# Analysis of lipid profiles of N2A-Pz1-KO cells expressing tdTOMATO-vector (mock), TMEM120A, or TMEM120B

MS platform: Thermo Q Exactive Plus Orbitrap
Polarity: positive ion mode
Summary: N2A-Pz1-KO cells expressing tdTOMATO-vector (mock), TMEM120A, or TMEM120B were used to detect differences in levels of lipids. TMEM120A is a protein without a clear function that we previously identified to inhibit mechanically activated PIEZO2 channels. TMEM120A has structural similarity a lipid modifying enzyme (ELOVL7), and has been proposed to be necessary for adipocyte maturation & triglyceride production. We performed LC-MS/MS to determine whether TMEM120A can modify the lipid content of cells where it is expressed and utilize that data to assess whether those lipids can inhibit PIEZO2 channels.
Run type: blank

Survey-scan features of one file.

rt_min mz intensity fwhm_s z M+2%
12.17 349.2147 3.5e4 5 - -
12.17 384.3254 2.8e4 39 - -
12.17 335.1993 2.8e4 9 - -
12.17 371.3706 2.7e4 17 - -
12.17 338.5390 2.0e4 13 - -
12.17 363.3329 1.9e4 6 - -
12.17 435.3804 1.8e4 9 - -
12.17 326.2322 1.8e4 21 - -
12.17 310.2006 1.7e4 3 - -
12.17 538.8809 1.6e4 19 - -
12.17 819.1936 1.6e4 7 - -
12.17 373.2191 1.4e4 23 - -
12.18 412.4142 4.5e4 10 - -
12.18 418.3882 4.0e4 12 - -
12.18 360.1495 2.6e4 95 - -
12.18 347.2914 2.5e4 17 - -
12.18 568.3473 2.0e4 20 - -
12.18 317.3238 2.0e4 15 - -
12.18 338.1411 1.5e4 7 - -
12.19 355.3678 4.7e4 10 - -
12.19 321.2392 3.8e4 15 - -
12.19 878.2808 3.5e4 9 1 75
12.19 384.3964 2.3e4 4 - -
12.19 590.9479 1.9e4 10 - -
12.19 902.3932 1.5e4 4 - -
12.20 427.4527 3.9e4 7 - -
12.20 374.2764 2.2e4 17 - -
12.20 496.5719 2.2e4 4 - -
12.20 452.3210 2.1e4 7 - -
12.20 480.2138 2.0e4 10 - -
12.20 323.3302 1.8e4 9 - -
12.20 395.2549 1.8e4 21 - -
12.20 434.4195 1.7e4 5 - -
12.20 457.4072 1.6e4 6 - -
12.20 450.2548 1.5e4 8 - -
12.20 436.2394 1.4e4 9 - -
12.21 377.3005 4.7e4 13 - -
12.21 920.3278 3.3e4 8 1 70
12.21 984.5558 2.7e4 35 - -
12.21 460.4350 2.6e4 12 - -
12.21 425.2139 2.2e4 9 - -
12.21 470.4198 1.9e4 19 - -
12.21 306.2761 1.8e4 4 - -
12.21 437.4456 1.6e4 9 - -
12.21 568.3571 1.6e4 6 - -
12.22 385.3305 5.4e4 11 - -
12.22 523.2988 5.3e4 14 1 -
12.22 430.4249 2.4e4 12 - -
12.22 652.0040 2.3e4 29 - -
12.22 385.3457 2.2e4 16 - -
12.22 314.3411 1.7e4 19 - -
12.22 392.2272 1.7e4 29 - -
12.23 388.4140 3.3e4 10 - -
12.23 802.6517 2.4e4 7 1 -
12.23 556.4200 1.8e4 3 - -
12.23 373.2490 5.4e4 11 - -
12.23 397.3975 3.2e4 7 - -
12.23 391.3541 2.6e4 17 - -
12.23 302.1957 2.3e4 40 - -
12.23 855.2051 2.1e4 5 - -
12.23 706.0672 2.1e4 19 - -
12.23 354.2480 1.9e4 6 - -
12.23 410.2397 1.7e4 8 - -
12.23 500.3210 1.5e4 5 - -
12.24 325.2156 2.3e4 8 - -
12.24 430.2430 2.2e4 38 - -
12.24 357.3551 2.0e4 4 - -
12.24 432.2798 2.0e4 27 - -
12.24 407.0089 1.9e4 10 - -
12.24 366.2480 1.8e4 10 - -
12.24 388.2684 1.7e4 7 - -
12.25 407.3125 4.3e4 17 - -
12.25 487.3921 4.2e4 16 - -
12.25 546.4629 3.1e4 13 - -
12.25 385.3862 2.9e4 10 - -
12.25 635.4951 2.9e4 10 - -
12.25 387.2003 2.0e4 9 - -
12.25 414.1122 1.8e4 7 - -
12.25 366.2844 1.5e4 4 - -
12.26 456.4040 4.4e4 10 - -
12.26 389.3383 2.9e4 12 - -
12.26 386.3621 2.9e4 16 - -
12.26 501.3891 2.3e4 9 - -
12.26 318.1907 2.2e4 92 - -
12.26 459.2763 2.1e4 12 - -
12.26 960.5558 2.1e4 34 - -
12.26 394.2429 2.0e4 16 - -
12.26 426.2629 1.9e4 48 - -
12.26 538.8805 1.8e4 6 - -
12.26 330.2633 1.7e4 5 - -
12.26 584.4725 1.4e4 4 - -
12.27 368.3597 3.0e4 11 - -
12.27 582.4357 3.0e4 9 - -
12.27 421.2004 2.8e4 11 - -
12.27 414.3936 2.7e4 16 - -
12.27 414.2195 2.4e4 11 - -
12.27 780.6697 2.3e4 3 - -
12.27 374.2527 2.2e4 13 - -
12.27 331.0017 2.2e4 31 - -
12.27 398.3624 2.2e4 20 - -
12.27 504.4038 2.0e4 4 - -
12.27 350.3411 2.0e4 8 - -
12.27 425.3383 1.9e4 3 - -
12.27 535.2018 1.9e4 7 - -
12.27 314.2684 1.9e4 6 - -
12.27 390.3206 1.8e4 7 - -
12.27 399.1773 1.5e4 11 - -
12.28 468.4769 5.0e4 12 - -
12.28 359.2939 4.7e4 19 - -
12.28 384.3181 4.1e4 10 - -
12.28 355.3201 2.8e4 27 - -
12.28 818.1913 2.4e4 12 - -
12.28 354.3442 2.0e4 18 - -
12.28 412.3779 1.9e4 23 - -
12.28 459.3126 1.8e4 8 - -
12.28 760.3003 1.6e4 18 - -
12.28 373.3501 1.4e4 5 - -
12.29 363.2861 3.7e4 11 - -
12.29 396.3313 2.9e4 15 - -
12.29 388.2533 2.6e4 18 - -
12.29 345.2159 2.2e4 7 - -
12.29 343.2946 2.1e4 24 - -
12.29 423.2009 1.9e4 6 - -
12.29 322.2582 1.7e4 14 - -
12.29 358.3310 3.6e4 13 - -
12.29 493.2480 3.1e4 10 - -
12.29 455.4645 2.7e4 15 - -
12.29 305.2511 1.9e4 89 - -
12.29 600.4673 1.4e4 5 - -
12.29 416.4093 1.4e4 6 - -
12.30 503.4129 4.2e4 12 - -
12.30 432.4040 2.4e4 19 - -
12.30 456.8638 1.9e4 15 - -
12.30 483.2585 1.9e4 11 - -
12.30 790.1597 1.8e4 7 - -
12.30 400.3414 1.5e4 6 - -
12.30 383.2940 1.5e4 9 - -
12.31 420.4040 4.2e4 13 - -
12.31 481.2917 4.2e4 10 - -
12.31 670.2406 2.1e4 10 - -
12.31 370.2945 2.1e4 8 - -
12.31 309.2029 2.0e4 9 - -
12.31 326.2322 1.8e4 22 - -
12.31 469.4802 1.6e4 8 - -
12.32 417.2991 3.4e4 3 - -
12.32 371.1005 2.9e4 13 - -
12.32 508.5810 2.8e4 13 - -
12.32 554.3318 2.3e4 121 - -
12.32 404.2354 2.0e4 60 - -
12.32 496.2227 1.9e4 3 - -
12.32 626.9696 1.7e4 46 - -
12.32 516.4980 1.5e4 5 - -
12.32 585.9520 1.4e4 6 - -
12.33 405.3333 2.3e4 21 - -
12.33 446.2378 1.9e4 4 - -
12.33 435.3439 1.8e4 8 - -
12.33 410.3471 1.6e4 7 - -
12.33 442.3368 1.5e4 11 - -
12.34 623.9732 2.3e4 19 - -
12.34 365.1049 2.0e4 42 - -
12.34 590.9483 1.9e4 34 - -
12.34 386.3985 1.5e4 10 - -
12.34 500.3212 1.5e4 4 - -
12.34 436.2396 1.4e4 22 - -
12.35 518.4199 2.1e4 7 - -
12.35 475.9456 2.0e4 4 - -
12.35 310.2007 1.8e4 13 - -
12.35 335.2786 1.4e4 11 - -
12.35 358.2582 1.4e4 6 - -
12.36 407.3489 3.5e4 29 - -
12.36 356.3155 2.1e4 4 - -
12.36 446.3471 1.9e4 25 - -
12.36 366.3725 1.7e4 10 - -
12.36 437.3593 2.9e4 12 - -
12.36 357.2993 2.0e4 10 - -
12.36 504.4041 2.0e4 6 - -
12.36 416.1091 1.7e4 10 - -
12.36 384.3465 1.7e4 10 - -
12.36 451.9082 1.4e4 11 - -
12.36 382.2792 1.4e4 13 - -
12.37 363.2299 2.6e4 20 - -
12.37 643.4393 1.8e4 7 - -
12.37 417.2459 1.6e4 17 - -
12.37 338.2898 1.6e4 9 - -
12.38 451.3608 2.4e4 17 - -
12.38 567.9121 2.1e4 17 - -
12.38 436.3992 1.8e4 106 - -
12.38 395.3127 1.6e4 9 - -
12.39 397.3671 2.2e4 22 - -
12.39 452.3211 1.6e4 7 - -
12.39 618.9791 1.4e4 5 - -
12.40 590.5973 2.1e4 9 - -
12.40 422.3832 2.0e4 27 - -
12.40 553.1958 1.8e4 9 - -
12.41 712.5137 3.0e4 7 1 -
12.41 343.3199 1.9e4 7 - -
12.41 490.2641 1.4e4 13 - -
12.42 642.4355 3.9e4 10 - -
12.42 357.3358 3.2e4 12 - -
12.42 422.2892 1.4e4 6 - -
